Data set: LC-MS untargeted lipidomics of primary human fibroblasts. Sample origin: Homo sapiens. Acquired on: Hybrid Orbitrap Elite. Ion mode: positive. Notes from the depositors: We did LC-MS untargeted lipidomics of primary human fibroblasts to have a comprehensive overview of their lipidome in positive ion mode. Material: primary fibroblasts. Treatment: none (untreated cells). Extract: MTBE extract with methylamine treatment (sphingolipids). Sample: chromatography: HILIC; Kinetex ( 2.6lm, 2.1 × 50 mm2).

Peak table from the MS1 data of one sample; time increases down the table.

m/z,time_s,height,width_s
430.353,306,4.9e3,16
295.088,306,3.7e3,5
512.415,307,6.7e3,34
238.201,307,5.3e3,10
300.202,307,4.7e3,13
228.232,307,4.7e3,7
268.139,307,4.7e3,10
398.363,307,3.8e3,7
213.149,307,3.8e3,8
216.123,307,2.5e3,9
346.137,308,1.2e4,7
295.212,308,1.1e4,13
416.233,308,1.1e4,6
389.251,308,1.0e4,7
310.231,308,7.6e3,21
261.131,308,6.5e3,19
407.056,308,6.2e3,5
591.364,308,6.1e3,5
304.300,308,5.0e3,33
329.194,308,4.7e3,10
223.169,308,4.5e3,7
600.468,308,4.5e3,13
252.973,309,8.7e3,7
556.442,309,6.5e3,47
254.196,309,4.5e3,10
370.885,309,4.3e3,5
499.185,310,1.9e4,4
309.063,310,8.1e3,12
277.201,310,6.9e3,8
259.098,310,4.8e3,6
613.554,310,4.1e3,11
420.319,311,1.1e4,14
224.186,311,6.1e3,18
378.358,311,5.9e3,7
312.165,311,5.5e3,10
282.228,311,4.9e3,3
442.400,311,3.9e3,7
611.183,311,3.9e3,7
494.811,311,5.4e3,6
251.201,311,4.1e3,11
213.124,311,3.6e3,5
450.358,312,6.4e3,7
286.238,312,5.3e3,27
289.140,313,8.3e3,8
313.237,313,7.7e3,8
340.212,313,7.5e3,7
760.219,313,6.5e3,5
722.527,313,5.8e3,40
284.295,313,2.8e3,7
287.078,314,1.2e4,7
400.342,314,5.9e3,7
442.352,314,5.8e3,10
263.082,315,1.5e4,41
396.314,315,9.2e3,17
437.345,315,7.6e3,13
477.368,315,7.1e3,12
252.997,315,5.3e3,21
467.301,315,9.3e3,12
330.264,315,5.8e3,4
271.227,315,5.3e3,8
478.352,315,4.7e3,8
688.520,315,4.3e3,7
470.384,316,6.8e3,12
350.327,316,6.2e3,40
384.347,316,5.1e3,17
388.254,317,7.7e3,29
737.546,317,6.5e3,11
427.378,317,6.2e3,78
492.404,317,5.4e3,19
205.086,317,5.1e3,15
306.135,317,5.0e3,5
455.348,317,4.8e3,9
314.269,317,4.7e3,12
352.306,317,3.9e3,6
330.893,318,6.0e3,24
613.377,318,5.8e3,7
834.238,318,5.6e3,4
202.107,318,3.0e3,10
408.245,319,1.1e4,16
534.311,319,7.6e3,3
209.201,319,4.8e3,10
254.969,319,3.5e3,7
231.067,320,1.6e4,6
346.137,320,1.3e4,7
396.332,320,5.0e3,11
228.232,320,4.5e3,11
438.379,320,4.3e3,11
723.513,320,4.2e3,16
295.154,320,3.7e3,7
296.170,320,3.4e3,7
338.233,320,9.6e3,18
360.170,320,6.9e3,20
262.253,320,5.9e3,8
326.378,320,5.8e3,11
526.431,320,5.7e3,8
430.389,320,5.6e3,8
613.878,320,4.9e3,3
498.379,320,4.8e3,13
252.181,320,4.7e3,12
382.280,320,4.6e3,8
